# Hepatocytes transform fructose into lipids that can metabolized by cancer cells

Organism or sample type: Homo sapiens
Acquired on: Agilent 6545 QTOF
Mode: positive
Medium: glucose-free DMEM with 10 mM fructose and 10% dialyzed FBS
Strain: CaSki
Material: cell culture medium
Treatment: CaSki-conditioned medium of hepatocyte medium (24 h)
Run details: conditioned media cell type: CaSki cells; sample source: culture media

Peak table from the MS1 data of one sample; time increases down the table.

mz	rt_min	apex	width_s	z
1012.7	11.73	3.5e2	5	-
792.8	11.74	5.4e2	6	-
324.3	11.76	5.0e2	8	-
836.8	11.76	4.8e2	116	-
748.7	11.76	4.4e2	4	-
286.9	11.76	4.1e2	7	-
792.8	11.78	4.9e2	8	-
716.4	11.78	3.3e2	11	-
315.2	11.80	4.2e2	5	-
704.5	11.81	3.3e2	6	-
505.4	11.82	5.5e2	33	-
892.5	11.82	4.4e2	32	-
864.5	11.82	3.5e2	3	-
637.5	11.84	3.3e2	6	-
473.4	11.85	4.4e2	7	-
1034.7	11.86	3.1e2	10	-
880.7	11.87	3.5e2	7	-
483.4	11.88	3.2e2	3	-
748.7	11.90	3.4e2	4	-
902.7	11.92	2.8e2	3	-
792.8	11.94	5.3e2	3	-
748.8	11.97	4.1e2	5	-
716.4	11.99	3.2e2	15	-
593.4	11.99	3.6e2	11	-
723.6	12.02	5.1e2	6	-
615.5	12.02	4.9e2	18	-
660.5	12.02	4.0e2	34	-
412.9	12.03	3.7e2	33	-
286.9	12.04	3.2e2	7	-
946.8	12.04	2.9e2	6	-
748.8	12.05	3.0e2	3	-
549.4	12.06	4.3e2	20	-
527.4	12.07	3.2e2	4	-
582.4	12.08	3.1e2	5	-
792.8	12.09	6.3e2	11	-
748.6	12.10	3.6e2	9	-
990.7	12.10	3.1e2	5	-
1094.5	12.11	5.4e2	17	-
610.8	12.11	3.4e2	3	-
704.5	12.12	3.5e2	35	-
659.5	12.14	2.8e2	4	-
484.4	12.15	4.9e2	53	-
571.4	12.15	4.0e2	3	-
458.4	12.16	5.6e2	6	-
1012.7	12.16	2.4e2	5	-
236.9	12.17	5.5e2	3	-
478.4	12.17	3.0e2	5	-
876.3	12.18	3.0e2	3	-
880.7	12.22	3.5e2	13	-
456.8	12.28	4.4e2	69	-
286.9	12.28	3.4e2	15	-
684.6	12.29	6.2e2	9	-
473.2	12.30	3.9e2	4	-
632.8	12.30	3.7e2	5	-
748.7	12.31	2.9e2	9	-
908.6	12.33	2.9e2	4	-
224.9	12.36	3.8e2	11	-
750.5	12.37	4.3e2	5	-
902.6	12.37	3.5e2	4	-
672.4	12.37	2.9e2	7	-
624.3	12.38	3.3e2	3	-
816.6	12.40	2.8e2	3	-
236.9	12.43	3.6e2	16	-
640.5	12.44	5.6e2	9	-
412.9	12.46	3.8e2	12	-
880.7	12.47	3.6e2	29	-
550.9	12.47	3.0e2	3	-
908.6	12.47	3.1e2	3	-
632.8	12.48	3.3e2	7	-
571.4	12.48	2.9e2	12	-
748.8	12.48	2.8e2	5	-
572.4	12.50	4.3e2	69	-
990.7	12.50	2.6e2	4	-
892.5	12.51	3.6e2	21	-
549.4	12.55	3.3e2	5	-
676.8	12.55	2.4e2	5	-
936.6	12.61	3.0e2	12	-
286.9	12.62	3.5e2	10	-
385.2	12.63	3.9e2	4	-
596.5	12.64	5.2e2	9	-
484.4	12.64	4.7e2	20	-
704.5	12.64	3.2e2	13	-
654.8	12.64	3.0e2	6	-
713.5	12.65	3.8e2	2	-
214.9	12.66	5.2e2	68	-
712.5	12.66	5.1e2	5	-
430.4	12.66	4.7e2	6	-
560.4	12.66	3.4e2	5	-
623.6	12.67	4.8e2	4	-
421.3	12.67	3.1e2	2	-
615.6	12.67	4.0e2	5	-
792.8	12.68	5.2e2	17	-
266.2	12.68	3.9e2	5	-
645.6	12.69	6.0e2	3	-
329.2	12.69	5.7e2	5	-
276.3	12.69	5.7e2	5	-
642.4	12.69	5.5e2	5	-
356.4	12.69	4.0e2	4	-
350.3	12.69	3.5e2	3	-
936.6	12.69	3.0e2	9	-
1095.1	12.70	5.9e2	7	-
236.9	12.71	6.0e2	12	-
307.3	12.71	4.9e2	5	-
1095.4	12.71	3.6e2	5	-
610.8	12.71	2.9e2	5	-
716.4	12.72	4.3e2	40	-
748.8	12.72	3.3e2	5	-
257.3	12.72	4.7e2	6	-
641.6	12.73	3.9e2	2	-
1056.7	12.75	2.8e2	4	-
858.7	12.76	4.6e2	46	-
672.4	12.76	2.9e2	7	-
505.4	12.76	2.8e2	2	-
617.6	12.77	5.4e2	4	-
163.0	12.77	3.5e2	3	-
265.3	12.78	4.3e2	13	-
537.4	12.80	6.1e2	7	-
552.5	12.80	4.0e2	4	-
251.2	12.81	4.2e2	3	-
574.2	12.81	2.5e2	5	-
177.2	12.81	4.8e2	5	-
209.2	12.81	3.6e2	4	-
237.2	12.81	3.5e2	2	-
163.1	12.82	6.1e2	5	-
514.3	12.82	5.6e2	7	-
167.1	12.82	5.6e2	6	-
315.2	12.82	3.7e2	3	-
153.1	12.83	5.7e2	7	-
195.2	12.83	4.7e2	5	-
191.2	12.83	4.2e2	3	-
552.5	12.83	4.1e2	3	-
377.3	12.84	4.6e2	10	-
422.3	12.84	4.2e2	3	-
672.4	12.85	2.8e2	4	-
892.5	12.89	4.1e2	48	-
412.9	12.91	2.5e2	2	-
484.4	12.95	3.9e2	13	-
840.6	12.96	2.7e2	7	-
796.6	12.97	2.8e2	5	-
456.8	12.99	4.5e2	56	-
792.8	12.99	4.4e2	14	-
702.2	13.06	6.2e2	5	-
704.2	13.07	4.2e2	2	-
214.9	13.10	3.2e2	3	-
660.5	13.12	3.2e2	9	-
796.6	13.15	4.6e2	9	-
507.4	13.15	2.6e2	4	-
672.4	13.16	3.0e2	15	-
528.4	13.17	4.0e2	20	-
440.4	13.18	3.2e2	5	-
902.7	13.18	2.9e2	3	-
170.2	13.19	5.3e2	6	-
303.3	13.20	6.3e2	7	-
226.2	13.20	5.8e2	6	-
254.2	13.20	5.7e2	7	-
908.6	13.20	2.4e2	5	-
382.4	13.20	5.7e2	5	-
682.8	13.20	5.3e2	214	-
156.1	13.21	5.9e2	6	-
352.9	13.21	4.2e2	35	-
716.4	13.21	3.8e2	21	-
704.5	13.21	3.0e2	4	-
726.5	13.27	6.0e2	4	-
814.8	13.29	4.0e2	18	-
934.6	13.29	2.7e2	3	-
796.6	13.30	3.7e2	3	-
683.5	13.30	3.6e2	3	-
434.8	13.30	3.4e2	13	-
626.4	13.30	3.3e2	4	-
484.4	13.30	4.0e2	13	-
936.6	13.30	3.5e2	5	-
669.4	13.31	4.7e2	6	-
880.7	13.35	3.5e2	6	-
678.5	13.38	2.9e2	5	-
752.6	13.43	4.1e2	29	-
716.4	13.45	3.6e2	9	-
892.5	13.45	3.0e2	20	-
908.6	13.47	2.8e2	4	-
507.4	13.48	4.5e2	25	-
836.7	13.48	3.3e2	2	-
442.3	13.49	3.9e2	21	-
214.9	13.50	3.2e2	11	-
708.6	13.53	3.5e2	23	-
660.5	13.54	4.4e2	38	-
528.4	13.54	3.9e2	13	-
672.4	13.54	2.5e2	5	-
520.4	13.56	5.0e2	22	-
236.9	13.57	3.7e2	13	-
748.5	13.57	2.9e2	4	-
936.6	13.57	2.6e2	4	-
484.8	13.57	2.3e2	4	-
224.9	13.60	5.8e2	82	-
484.4	13.62	4.3e2	18	-
374.9	13.62	3.5e2	2	-
440.4	13.63	3.6e2	5	-
792.8	13.64	2.5e2	7	-
434.8	13.65	3.3e2	13	-
214.9	13.67	2.9e2	7	-
672.4	13.68	2.6e2	4	-
716.4	13.73	4.0e2	23	-
